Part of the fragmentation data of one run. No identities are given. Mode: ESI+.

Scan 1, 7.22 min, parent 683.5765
(141.0969, 0.085)
(265.1752, 0.082)
(296.2971, 0.207)
(349.2725, 0.091)
(353.2676, 1.000)
(354.2705, 0.293)
(411.9495, 0.098)
(666.5162, 0.128)
(667.5192, 0.122)
(681.4329, 0.116)

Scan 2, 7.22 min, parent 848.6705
(115.0533, 0.491)
(133.0863, 0.764)
(311.2925, 0.655)
(338.9349, 0.509)
(436.2094, 0.782)
(548.3669, 0.527)
(765.5339, 0.655)
(831.5949, 1.000)
(840.5426, 0.673)
(846.5641, 0.709)

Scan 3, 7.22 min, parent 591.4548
(411.3612, 1.000)
(412.3650, 0.331)
(413.3717, 0.087)
(429.3728, 0.141)
(589.4280, 0.045)

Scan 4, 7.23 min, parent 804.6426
(171.1414, 0.484)
(227.1981, 0.469)
(329.3047, 0.609)
(355.7222, 0.437)
(438.2923, 0.469)
(787.5735, 1.000)
(788.5765, 0.719)
(796.0117, 0.422)
(801.4888, 0.563)
(802.5609, 0.406)

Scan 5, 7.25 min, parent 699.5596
(133.0861, 1.000)
(177.1107, 0.567)
(191.1069, 0.219)
(197.2213, 0.210)
(221.1374, 0.678)
(265.1651, 0.192)
(285.2785, 0.786)
(309.1909, 0.228)
(329.3084, 0.696)
(503.3074, 0.339)

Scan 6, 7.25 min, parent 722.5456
(283.2649, 0.455)
(296.3065, 0.291)
(311.2943, 0.298)
(337.1025, 0.216)
(702.5287, 0.351)
(710.5394, 0.209)
(718.5577, 0.977)
(719.5594, 1.000)
(720.4740, 0.410)
(720.5565, 0.358)

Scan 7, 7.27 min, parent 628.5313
(133.0852, 0.233)
(177.1110, 0.220)
(221.1379, 0.164)
(283.2627, 0.239)
(285.2787, 0.136)
(329.3097, 0.129)
(415.2534, 0.185)
(611.4733, 1.000)
(612.4728, 0.649)
(613.4805, 0.198)

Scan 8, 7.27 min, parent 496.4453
(133.0846, 0.248)
(161.1291, 0.111)
(177.0906, 0.115)
(177.1143, 0.286)
(230.1531, 0.107)
(283.1743, 1.000)
(284.1859, 0.239)
(423.1786, 0.111)
(479.3939, 0.321)
(480.3877, 0.184)

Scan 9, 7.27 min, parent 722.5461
(102.0667, 0.519)
(176.1015, 0.558)
(383.2057, 0.558)
(413.2233, 0.577)
(558.4225, 0.692)
(605.8933, 0.481)
(719.5562, 1.000)
(720.4360, 0.981)
(720.5400, 0.673)
(720.7238, 0.519)

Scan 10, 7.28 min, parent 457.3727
(130.0728, 0.205)
(166.0494, 0.214)
(175.0182, 0.188)
(184.0839, 0.188)
(219.1756, 0.222)
(273.2112, 0.197)
(299.2351, 0.188)
(327.0897, 0.188)
(426.3254, 0.205)
(455.3448, 1.000)

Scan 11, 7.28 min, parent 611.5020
(117.0932, 0.181)
(133.0860, 1.000)
(177.1119, 0.681)
(221.1392, 0.265)
(241.2527, 0.197)
(265.1661, 0.312)
(285.2793, 0.540)
(309.1916, 0.162)
(329.3041, 0.460)
(415.2525, 0.216)

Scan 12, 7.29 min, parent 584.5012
(133.0860, 0.226)
(177.1093, 0.310)
(283.2628, 0.138)
(285.2793, 0.229)
(329.3048, 0.204)
(371.2280, 0.238)
(567.4453, 1.000)
(568.4486, 0.437)
(569.4619, 0.138)
(581.3650, 0.118)

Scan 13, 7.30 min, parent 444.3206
(133.0845, 0.051)
(151.0970, 0.147)
(285.2773, 0.046)
(347.3163, 1.000)
(348.3191, 0.165)
(427.3339, 0.041)

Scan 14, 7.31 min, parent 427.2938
(133.0854, 0.173)
(151.0962, 0.709)
(242.2582, 0.091)
(286.2788, 0.091)
(347.3157, 1.000)
(348.3194, 0.296)
(349.3203, 0.096)
(384.1940, 0.938)
(385.1981, 0.112)
(402.2033, 0.093)

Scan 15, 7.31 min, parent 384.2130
(102.0526, 0.272)
(105.0282, 0.259)
(107.0676, 0.259)
(120.0657, 0.852)
(121.0712, 0.296)
(203.0677, 0.259)
(204.0781, 0.481)
(234.0847, 0.284)
(251.0905, 0.543)
(272.0670, 1.000)

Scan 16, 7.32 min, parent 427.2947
(133.0858, 0.129)
(151.0954, 0.634)
(197.2241, 0.102)
(347.3156, 0.781)
(348.3185, 0.131)
(384.1945, 1.000)
(385.1962, 0.512)
(402.1953, 0.069)
(411.1713, 0.060)
(411.3533, 0.062)

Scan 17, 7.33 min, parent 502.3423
(112.0901, 0.155)
(135.0789, 0.100)
(141.1137, 1.000)
(142.1111, 0.137)
(177.0926, 0.303)
(187.1500, 0.100)
(285.1863, 0.089)
(305.2074, 0.092)
(425.3939, 0.100)
(500.3686, 0.114)

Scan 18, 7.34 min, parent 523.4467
(133.0859, 1.000)
(134.0931, 0.098)
(177.1119, 0.467)
(178.1164, 0.091)
(221.1390, 0.093)
(241.2499, 0.102)
(283.2644, 0.223)
(327.1997, 0.435)
(329.3040, 0.147)
(521.2131, 0.577)

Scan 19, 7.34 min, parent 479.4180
(133.0863, 1.000)
(135.1021, 0.269)
(145.1009, 0.162)
(177.1110, 0.557)
(197.2203, 0.204)
(241.8221, 0.186)
(269.2509, 0.257)
(283.1762, 0.731)
(344.3220, 0.168)
(431.3481, 0.198)

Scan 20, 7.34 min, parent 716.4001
(105.0350, 0.238)
(106.0374, 0.065)
(123.0430, 0.067)
(177.0912, 1.000)
(178.0930, 0.106)
(377.1947, 0.349)
(378.1956, 0.135)
(577.3061, 0.138)
(578.3075, 0.075)
(699.3384, 0.070)

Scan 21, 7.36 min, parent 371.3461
(91.0507, 0.055)
(247.2377, 0.079)
(259.2021, 0.059)
(265.2511, 0.062)
(310.3093, 1.000)
(311.3136, 0.448)
(339.2903, 0.079)
(369.2565, 0.079)
(369.2971, 0.223)
(369.3850, 0.119)

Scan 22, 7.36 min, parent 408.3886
(133.0845, 0.211)
(177.1115, 0.131)
(195.1223, 0.683)
(196.1318, 0.078)
(251.0459, 0.078)
(259.1733, 0.062)
(285.2747, 0.062)
(391.3422, 1.000)
(392.3429, 0.317)
(393.3472, 0.075)

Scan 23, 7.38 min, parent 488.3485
(133.0850, 0.051)
(195.1226, 0.105)
(283.2630, 0.070)
(391.3414, 1.000)
(392.3448, 0.355)
(393.3468, 0.064)
(408.3677, 0.109)

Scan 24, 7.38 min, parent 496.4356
(133.0851, 0.193)
(177.1102, 0.100)
(283.1757, 0.305)
(283.2646, 0.171)
(284.2657, 0.070)
(285.2811, 0.128)
(413.3264, 0.294)
(414.3265, 0.102)
(479.3929, 1.000)
(480.3946, 0.160)

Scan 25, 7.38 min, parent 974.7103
(276.2195, 0.078)
(283.2632, 1.000)
(284.2672, 0.316)
(295.1051, 0.080)
(322.1891, 0.080)
(488.3135, 0.141)
(515.2640, 0.204)
(516.2717, 0.101)
(556.2162, 0.098)
(957.6416, 0.138)

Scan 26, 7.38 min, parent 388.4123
(107.0717, 0.158)
(133.0844, 0.503)
(151.0970, 0.186)
(177.1124, 0.268)
(195.1228, 1.000)
(197.2289, 0.197)
(251.0442, 0.432)
(386.2681, 0.164)
(386.3513, 0.158)
(386.4026, 0.186)

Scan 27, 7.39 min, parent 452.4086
(133.0857, 0.180)
(177.1128, 0.147)
(197.2252, 0.044)
(239.1483, 0.436)
(285.2780, 0.106)
(286.2841, 0.046)
(413.1841, 0.054)
(435.3685, 1.000)
(436.3711, 0.324)
(437.3731, 0.083)

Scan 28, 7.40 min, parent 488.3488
(121.0997, 0.065)
(134.9611, 0.067)
(195.1212, 0.087)
(391.3412, 1.000)
(392.3431, 0.188)
(393.3383, 0.080)
(408.3708, 0.112)
(409.1590, 0.074)
(469.3654, 0.080)
(471.3470, 0.089)

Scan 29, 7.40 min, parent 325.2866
(98.9889, 0.167)
(108.0883, 0.144)
(113.1335, 0.167)
(141.0661, 0.182)
(249.0072, 0.167)
(267.2693, 0.197)
(281.1649, 0.167)
(285.2786, 1.000)
(308.2960, 0.152)
(323.1748, 0.152)

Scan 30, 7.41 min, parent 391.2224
(151.0956, 0.060)
(152.0604, 0.072)
(195.1254, 0.102)
(197.2230, 0.057)
(233.0377, 0.079)
(251.0473, 1.000)
(252.0511, 0.154)
(295.2597, 0.109)
(388.3913, 0.164)
(389.3960, 0.097)

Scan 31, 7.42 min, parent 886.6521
(143.0899, 0.082)
(243.1501, 0.092)
(265.2093, 0.076)
(283.2624, 1.000)
(284.2663, 0.203)
(298.1834, 0.076)
(481.3303, 0.076)
(869.5883, 0.101)
(870.6025, 0.095)
(883.5214, 0.092)

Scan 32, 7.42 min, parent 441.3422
(95.0850, 0.611)
(111.0439, 0.701)
(111.0622, 0.351)
(111.1167, 0.325)
(129.0542, 0.416)
(185.0801, 0.507)
(207.1077, 0.429)
(215.1790, 0.351)
(239.2343, 1.000)
(403.3181, 0.416)

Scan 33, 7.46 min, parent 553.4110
(133.0845, 0.282)
(309.2774, 1.000)
(310.2803, 0.132)
(311.2922, 0.139)
(537.4373, 0.132)
(544.8702, 0.485)
(545.3661, 0.214)
(545.8692, 0.218)
(547.3467, 0.177)
(551.3699, 0.135)

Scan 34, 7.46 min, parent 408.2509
(149.0222, 0.042)
(153.0691, 0.111)
(251.0477, 1.000)
(252.0507, 0.109)

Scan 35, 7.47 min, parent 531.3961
(141.1129, 0.441)
(265.2514, 0.162)
(309.2799, 1.000)
(310.2827, 0.309)
(435.3684, 0.176)
(452.3932, 0.364)
(453.3968, 0.204)
(522.8558, 0.185)
(523.3533, 0.242)
(525.3397, 0.270)

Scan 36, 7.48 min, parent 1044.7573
(111.0434, 0.131)
(111.1125, 0.101)
(131.0700, 0.112)
(133.0852, 0.175)
(149.1361, 0.104)
(309.2779, 1.000)
(310.2823, 0.403)
(559.2846, 0.231)
(1027.6772, 0.142)
(1028.6707, 0.093)

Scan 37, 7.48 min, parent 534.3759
(309.2776, 0.440)
(435.3667, 0.251)
(452.3948, 0.573)
(453.3969, 0.163)
(457.3486, 1.000)
(458.3562, 0.165)
(522.8497, 0.154)
(525.8377, 0.170)
(531.8750, 0.165)
(532.3661, 0.130)

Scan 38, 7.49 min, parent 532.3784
(112.0865, 0.087)
(141.1120, 0.270)
(177.1170, 0.082)
(239.1493, 0.082)
(309.2776, 0.615)
(310.2837, 0.183)
(435.3682, 1.000)
(436.3707, 0.373)
(452.3943, 0.400)
(453.3931, 0.090)

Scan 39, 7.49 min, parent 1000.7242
(147.1229, 0.058)
(227.1995, 0.060)
(231.2129, 0.056)
(309.2781, 1.000)
(310.2835, 0.258)
(340.1951, 0.056)
(457.3504, 0.080)
(559.2842, 0.113)
(983.6429, 0.111)
(984.6572, 0.080)

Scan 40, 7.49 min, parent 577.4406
(133.0861, 0.154)
(199.1262, 0.121)
(309.2796, 1.000)
(310.2809, 0.166)
(568.9067, 0.206)
(569.3940, 0.154)
(572.8941, 0.121)
(574.3901, 0.121)
(575.2557, 0.162)
(575.3939, 0.223)

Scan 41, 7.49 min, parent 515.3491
(177.0898, 0.580)
(239.1482, 0.748)
(241.1671, 0.108)
(245.1375, 0.108)
(265.2515, 0.108)
(309.2766, 0.104)
(435.3673, 1.000)
(436.3704, 0.340)
(513.3627, 0.104)
(515.3528, 0.248)

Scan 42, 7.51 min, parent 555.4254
(131.0677, 0.125)
(309.2774, 1.000)
(310.2816, 0.162)
(473.3153, 0.225)
(474.3310, 0.160)
(546.8824, 0.484)
(547.3886, 0.199)
(547.8819, 0.168)
(549.3668, 0.128)
(553.2746, 0.273)

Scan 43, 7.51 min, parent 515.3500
(133.0902, 0.192)
(177.0900, 0.536)
(177.1124, 0.120)
(178.0936, 0.144)
(239.1474, 0.563)
(240.1552, 0.134)
(309.2762, 0.179)
(435.3661, 1.000)
(436.3701, 0.354)
(513.3521, 0.124)

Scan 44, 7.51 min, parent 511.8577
(221.1460, 0.114)
(309.2785, 0.359)
(310.2772, 0.121)
(435.3666, 1.000)
(436.3692, 0.149)
(470.3236, 0.121)
(493.4102, 0.242)
(500.8489, 0.139)
(503.8421, 0.128)
(505.3302, 0.199)

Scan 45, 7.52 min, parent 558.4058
(141.1181, 0.306)
(227.1778, 0.396)
(309.2787, 0.937)
(310.2809, 0.378)
(387.2011, 0.315)
(439.3400, 0.496)
(547.3871, 0.342)
(555.3983, 1.000)
(555.8969, 0.748)
(556.8962, 0.396)

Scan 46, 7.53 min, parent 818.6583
(210.1142, 0.685)
(251.0379, 0.629)
(340.3564, 0.629)
(391.2057, 0.685)
(416.2580, 0.685)
(485.3121, 0.685)
(507.4136, 0.800)
(782.5483, 1.000)
(815.5225, 0.685)
(816.0638, 0.657)

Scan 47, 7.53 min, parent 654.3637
(133.0845, 0.093)
(147.1164, 0.080)
(239.0440, 0.110)
(337.0251, 0.387)
(393.0845, 0.213)
(469.1126, 0.088)
(637.3035, 1.000)
(638.3073, 0.555)
(639.3151, 0.085)
(651.3965, 0.083)

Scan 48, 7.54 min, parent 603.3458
(111.0464, 0.233)
(142.9380, 0.413)
(185.0802, 0.354)
(203.0923, 0.212)
(309.2770, 0.280)
(331.1358, 0.428)
(441.3191, 1.000)
(479.3824, 0.201)
(601.3920, 0.455)
(601.4688, 0.291)

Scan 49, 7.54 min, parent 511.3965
(135.1176, 0.213)
(309.2776, 1.000)
(310.2824, 0.410)
(493.4162, 0.137)
(502.8563, 0.563)
(503.3616, 0.147)
(503.8637, 0.170)
(505.3361, 0.267)
(505.8351, 0.203)
(506.3432, 0.130)

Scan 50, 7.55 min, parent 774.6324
(133.0842, 0.543)
(221.1371, 0.287)
(265.1574, 0.287)
(349.9001, 0.330)
(357.2009, 0.298)
(678.4606, 0.351)
(757.5666, 1.000)
(758.5612, 0.468)
(759.5817, 0.351)
(772.5009, 0.351)

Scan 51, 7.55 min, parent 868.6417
(99.0457, 0.142)
(175.1002, 0.082)
(177.1159, 0.089)
(198.0922, 0.086)
(309.2813, 1.000)
(310.2816, 0.218)
(434.2100, 0.086)
(559.3248, 0.086)
(851.5688, 0.241)
(852.5689, 0.096)

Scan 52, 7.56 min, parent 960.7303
(95.0846, 0.046)
(221.1459, 0.042)
(309.2794, 1.000)
(310.2832, 0.122)
(311.2856, 0.069)
(501.3689, 0.058)
(943.6553, 0.120)
(944.6456, 0.060)

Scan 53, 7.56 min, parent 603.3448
(121.1002, 0.493)
(233.1739, 0.578)
(327.2080, 0.521)
(399.3282, 0.578)
(442.3283, 0.465)
(455.3365, 0.634)
(456.3384, 0.676)
(523.4194, 0.704)
(525.4319, 0.606)
(601.3921, 1.000)

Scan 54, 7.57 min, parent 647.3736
(142.9373, 0.154)
(239.0855, 0.284)
(266.1100, 0.183)
(283.1094, 0.139)
(309.1289, 0.293)
(455.3388, 0.139)
(527.3933, 1.000)
(528.3918, 0.702)
(567.3853, 0.163)
(645.4760, 0.159)

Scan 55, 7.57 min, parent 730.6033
(119.0864, 0.275)
(227.1252, 0.317)
(337.1015, 0.425)
(415.2252, 0.267)
(525.3712, 0.292)
(633.4498, 0.533)
(695.4756, 0.367)
(713.5384, 0.700)
(714.5402, 1.000)
(715.5587, 0.342)

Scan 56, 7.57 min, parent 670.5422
(177.1141, 0.052)
(221.1370, 0.053)
(283.2620, 1.000)
(284.2677, 0.168)
(545.3974, 0.086)
(589.4288, 0.303)
(590.4404, 0.071)
(653.4837, 0.199)
(654.4899, 0.072)
(668.4736, 0.077)

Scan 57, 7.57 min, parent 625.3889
(227.2024, 0.045)
(283.2606, 0.307)
(411.3320, 0.047)
(502.3710, 0.045)
(541.4421, 0.052)
(545.4023, 1.000)
(546.4023, 0.532)
(547.4080, 0.059)
(609.4571, 0.121)
(610.4493, 0.061)

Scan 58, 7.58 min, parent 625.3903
(133.0875, 0.049)
(177.1112, 0.069)
(283.2611, 0.571)
(284.2646, 0.077)
(542.4539, 0.063)
(545.4023, 1.000)
(546.4034, 0.413)
(547.4078, 0.084)
(609.4569, 0.093)
(610.4559, 0.049)

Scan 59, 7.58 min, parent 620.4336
(124.9870, 0.064)
(133.0852, 0.088)
(523.4173, 0.356)
(524.4261, 0.249)
(540.4472, 1.000)
(541.4500, 0.242)
(542.4526, 0.054)
(543.4492, 0.054)
(545.4053, 0.211)
(618.4297, 0.064)

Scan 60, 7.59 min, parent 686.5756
(177.1127, 0.112)
(311.2935, 0.091)
(571.4186, 0.271)
(589.4276, 1.000)
(590.4338, 0.293)
(591.4377, 0.106)
(669.5155, 0.296)
(670.5116, 0.144)
(680.9812, 0.135)
(681.4768, 0.112)

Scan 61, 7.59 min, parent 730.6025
(109.1014, 0.093)
(227.1229, 0.120)
(415.2320, 0.115)
(525.3757, 0.113)
(615.4376, 0.157)
(633.4548, 1.000)
(634.4598, 0.399)
(635.4555, 0.179)
(636.4574, 0.118)
(695.4736, 0.174)

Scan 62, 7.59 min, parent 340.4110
(105.0324, 0.539)
(111.1124, 0.303)
(128.1501, 0.316)
(163.0777, 1.000)
(163.1453, 0.210)
(214.9020, 0.289)
(279.2278, 0.276)
(293.1818, 0.250)
(338.1031, 0.684)

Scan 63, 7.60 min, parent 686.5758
(133.0880, 0.042)
(459.2823, 0.044)
(571.4174, 0.119)
(589.4276, 1.000)
(590.4325, 0.344)
(591.4305, 0.100)
(605.3943, 0.087)
(606.4052, 0.068)
(669.5164, 0.123)

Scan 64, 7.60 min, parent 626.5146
(177.1121, 0.116)
(283.2626, 0.524)
(284.2642, 0.123)
(545.4020, 1.000)
(546.4047, 0.285)
(547.4097, 0.073)
(609.4522, 0.213)
(610.4584, 0.077)

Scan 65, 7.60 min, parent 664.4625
(177.1097, 0.054)
(221.1361, 0.074)
(567.4451, 0.265)
(568.4460, 0.086)
(584.4715, 1.000)
(585.4745, 0.447)
(586.4724, 0.148)
(589.4318, 0.314)
(658.9574, 0.128)
(661.4835, 0.066)

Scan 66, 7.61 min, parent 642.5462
(133.0845, 0.254)
(155.0975, 0.185)
(177.1127, 0.246)
(299.2944, 0.219)
(415.2484, 0.296)
(561.3714, 0.315)
(625.4877, 1.000)
(626.4927, 0.473)
(636.9537, 0.242)
(637.4541, 0.304)

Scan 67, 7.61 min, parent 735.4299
(177.1139, 0.102)
(265.1024, 0.102)
(353.1519, 0.099)
(615.4423, 1.000)
(616.4495, 0.346)
(633.4583, 0.193)
(634.4561, 0.336)
(635.4587, 0.482)
(655.4923, 0.117)
(733.4587, 0.112)

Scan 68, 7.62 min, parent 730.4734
(615.4422, 0.045)
(633.4553, 1.000)
(634.4569, 0.319)
(635.4603, 0.094)
(649.4280, 0.043)

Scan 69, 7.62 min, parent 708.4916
(133.0866, 0.065)
(177.1115, 0.056)
(283.2620, 0.058)
(611.4698, 0.218)
(628.4995, 1.000)
(629.5007, 0.363)
(630.5104, 0.147)
(633.4530, 0.195)
(705.4954, 0.068)
(706.4576, 0.074)

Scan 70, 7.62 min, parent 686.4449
(571.4155, 0.124)
(589.4277, 1.000)
(590.4310, 0.478)
(591.4327, 0.079)
(605.3977, 0.049)
(606.4059, 0.052)

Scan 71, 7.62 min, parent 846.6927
(173.1532, 1.000)
(231.1941, 0.974)
(232.2024, 0.440)
(245.9389, 0.467)
(313.2036, 0.587)
(347.2698, 0.600)
(457.3350, 0.440)
(551.4396, 0.747)
(647.9409, 0.427)
(829.6193, 0.654)

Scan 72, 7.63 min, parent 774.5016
(672.5272, 0.043)
(673.5236, 0.065)
(674.5245, 0.041)
(677.4802, 1.000)
(678.4826, 0.450)
(679.4859, 0.120)

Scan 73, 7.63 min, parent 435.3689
(145.1008, 0.061)
(353.3183, 0.165)
(354.3240, 0.073)
(371.3308, 0.308)
(372.3339, 0.070)
(381.3160, 0.236)
(399.3264, 1.000)
(400.3290, 0.181)
(417.3374, 0.163)
(418.3387, 0.053)

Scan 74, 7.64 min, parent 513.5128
(109.0988, 0.137)
(123.1176, 0.155)
(177.0920, 0.474)
(239.2368, 0.758)
(240.2381, 0.264)
(257.2476, 1.000)
(258.2522, 0.180)
(453.3267, 0.107)
(510.3451, 0.417)
(511.3517, 0.227)

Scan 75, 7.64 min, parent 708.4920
(133.0872, 0.074)
(611.4709, 0.116)
(612.4818, 0.076)
(628.5006, 1.000)
(629.4997, 0.313)
(630.5023, 0.112)
(633.4529, 0.304)
(705.4816, 0.167)
(706.4507, 0.129)
(706.5109, 0.074)

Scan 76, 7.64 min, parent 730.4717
(615.4395, 0.047)
(633.4557, 1.000)
(634.4579, 0.288)
(635.4594, 0.085)

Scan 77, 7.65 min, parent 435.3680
(339.2848, 0.326)
(353.3218, 0.230)
(371.3307, 0.439)
(372.3325, 0.155)
(381.3159, 0.360)
(382.3226, 0.087)
(399.3255, 1.000)
(400.3288, 0.339)
(417.3358, 0.267)
(418.3373, 0.127)

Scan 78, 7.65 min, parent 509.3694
(133.0836, 0.171)
(177.1116, 0.215)
(221.1425, 0.221)
(257.2492, 0.210)
(283.1732, 0.679)
(427.3365, 0.166)
(460.2952, 0.177)
(493.4087, 1.000)
(494.4137, 0.453)
(495.4208, 0.182)

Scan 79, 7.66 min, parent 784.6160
(133.0885, 0.123)
(221.1403, 0.096)
(309.2785, 1.000)
(310.2848, 0.302)
(311.2916, 0.134)
(441.2218, 0.131)
(660.4667, 0.106)
(767.5505, 0.154)
(780.4178, 0.171)
(781.4270, 0.244)

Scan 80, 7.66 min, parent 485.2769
(139.0756, 0.553)
(213.1123, 1.000)
(231.1180, 0.974)
(314.2733, 0.803)
(427.8014, 0.408)
(436.3176, 0.474)
(438.7907, 0.592)
(441.3320, 0.632)
(469.3531, 0.750)
(483.3704, 0.461)

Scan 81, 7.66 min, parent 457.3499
(125.0988, 0.076)
(147.0507, 0.076)
(151.0958, 0.419)
(159.1190, 0.086)
(190.0086, 0.079)
(302.2970, 0.083)
(361.3309, 0.099)
(437.3445, 0.112)
(455.2768, 0.208)
(455.3329, 1.000)

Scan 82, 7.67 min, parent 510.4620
(133.0854, 0.167)
(134.0900, 0.067)
(177.1118, 0.059)
(255.2650, 0.056)
(283.1755, 0.259)
(299.2941, 0.121)
(300.2958, 0.053)
(493.4092, 1.000)
(494.4137, 0.251)
(495.4156, 0.070)

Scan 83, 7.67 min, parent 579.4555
(102.0676, 0.193)
(133.0872, 0.463)
(177.1078, 0.166)
(227.1977, 0.151)
(333.1867, 0.155)
(570.9153, 1.000)
(571.4125, 0.487)
(571.9174, 0.344)
(573.3942, 0.232)
(573.8991, 0.151)

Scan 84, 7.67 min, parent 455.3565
(175.0170, 0.810)
(239.2444, 0.571)
(266.1915, 0.738)
(283.2558, 0.905)
(309.2220, 0.595)
(361.3315, 0.952)
(365.3333, 0.619)
(373.2208, 1.000)
(437.3469, 0.810)
(453.3357, 0.810)

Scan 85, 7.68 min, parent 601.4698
(171.1036, 0.711)
(469.3485, 0.692)
(581.4556, 0.596)
(592.9349, 0.711)
(593.0571, 0.692)
(593.4340, 0.711)
(594.4257, 0.577)
(598.4016, 0.654)
(599.4208, 0.615)
(599.4882, 1.000)

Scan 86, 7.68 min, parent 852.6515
(174.1538, 0.325)
(309.2686, 0.317)
(339.2892, 0.675)
(441.2245, 0.715)
(509.3372, 0.350)
(757.5406, 0.309)
(760.5747, 0.553)
(848.6636, 1.000)
(849.6693, 0.447)
(850.6013, 0.309)

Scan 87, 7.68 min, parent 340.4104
(101.0649, 0.273)
(105.0317, 0.352)
(106.0354, 0.284)
(111.0444, 0.762)
(129.0544, 0.261)
(142.0645, 0.250)
(163.0752, 1.000)
(172.1350, 0.239)
(241.2598, 0.250)
(297.2575, 0.307)

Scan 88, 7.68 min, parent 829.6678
(115.1122, 0.270)
(117.0939, 0.136)
(173.1534, 1.000)
(175.1315, 0.184)
(231.1955, 0.543)
(233.1781, 0.162)
(289.2386, 0.200)
(334.3298, 0.140)
(339.2869, 0.251)
(419.2415, 0.270)

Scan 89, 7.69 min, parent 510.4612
(133.0864, 0.167)
(177.1122, 0.137)
(178.1142, 0.047)
(191.1068, 0.044)
(283.1760, 0.306)
(299.2942, 0.096)
(343.3192, 0.064)
(493.4105, 1.000)
(494.4132, 0.248)
(495.4219, 0.054)

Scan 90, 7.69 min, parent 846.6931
(115.1127, 0.275)
(173.1545, 0.565)
(191.1669, 0.275)
(227.1970, 0.515)
(231.1946, 1.000)
(289.2376, 0.493)
(339.2922, 0.391)
(405.3237, 0.275)
(419.2541, 0.348)
(830.6320, 0.333)

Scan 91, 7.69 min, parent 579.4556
(125.0610, 0.309)
(133.0856, 0.458)
(177.1108, 0.468)
(262.2584, 0.394)
(311.2923, 0.660)
(441.2242, 0.362)
(570.9078, 1.000)
(571.4185, 0.617)
(571.9246, 0.415)
(573.3979, 0.340)

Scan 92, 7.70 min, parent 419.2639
(102.0647, 0.093)
(120.0540, 0.089)
(133.0858, 0.174)
(195.1229, 0.281)
(251.0475, 0.148)
(275.2744, 0.107)
(339.2869, 0.963)
(340.2914, 0.330)
(405.2303, 0.104)
(405.3587, 1.000)

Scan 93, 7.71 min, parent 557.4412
(102.0647, 0.145)
(133.0862, 0.244)
(371.1007, 0.274)
(372.1004, 0.175)
(373.1025, 0.139)
(548.9012, 1.000)
(549.4042, 0.337)
(549.8983, 0.340)
(551.3788, 0.485)
(555.3773, 0.145)

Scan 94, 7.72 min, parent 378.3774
(98.9731, 0.096)
(133.0858, 0.387)
(151.0967, 1.000)
(152.1021, 0.179)
(153.1111, 0.089)
(155.1836, 0.086)
(211.2413, 0.079)
(227.2666, 0.083)
(361.3298, 0.934)
(362.3333, 0.238)

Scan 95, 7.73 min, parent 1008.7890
(133.0859, 1.000)
(139.0826, 0.492)
(221.1490, 0.429)
(249.0668, 0.492)
(357.3344, 0.445)
(419.2408, 0.460)
(613.2855, 0.492)
(647.4756, 0.571)
(799.5530, 0.413)
(1004.6164, 0.508)

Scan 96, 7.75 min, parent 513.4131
(133.0872, 0.143)
(177.0908, 0.239)
(313.3133, 0.076)
(377.1986, 0.076)
(392.7462, 0.068)
(504.8739, 1.000)
(505.3755, 0.629)
(505.8746, 0.258)
(507.3531, 0.222)
(507.8535, 0.154)

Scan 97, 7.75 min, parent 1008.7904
(177.0975, 0.324)
(268.1411, 0.324)
(439.3541, 0.338)
(459.2014, 0.324)
(485.2486, 0.324)
(523.3586, 0.338)
(991.7013, 1.000)
(992.7037, 0.493)
(1004.7356, 0.352)
(1005.6086, 0.465)

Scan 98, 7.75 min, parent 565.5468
(247.2413, 0.136)
(265.2527, 1.000)
(266.2560, 0.305)
(283.2621, 0.482)
(284.2657, 0.159)
(309.2777, 0.146)
(310.2817, 0.079)
(529.4992, 0.085)
(547.4210, 0.075)
(547.5089, 0.107)

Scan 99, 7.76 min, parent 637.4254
(111.0463, 0.823)
(221.1386, 0.667)
(233.1731, 0.867)
(244.1650, 0.800)
(599.4261, 0.733)
(619.4480, 0.711)
(620.4886, 0.823)
(627.9343, 0.845)
(635.3270, 0.667)
(635.4819, 1.000)

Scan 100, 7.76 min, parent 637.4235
(97.1050, 0.424)
(117.0907, 0.394)
(265.1770, 0.470)
(311.2901, 0.455)
(619.4664, 0.409)
(634.4161, 0.591)
(634.4679, 0.424)
(635.3932, 0.939)
(635.4304, 1.000)
(635.4671, 0.666)

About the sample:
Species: Homo sapiens
Acquired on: maXis
Material: skin swab
Study: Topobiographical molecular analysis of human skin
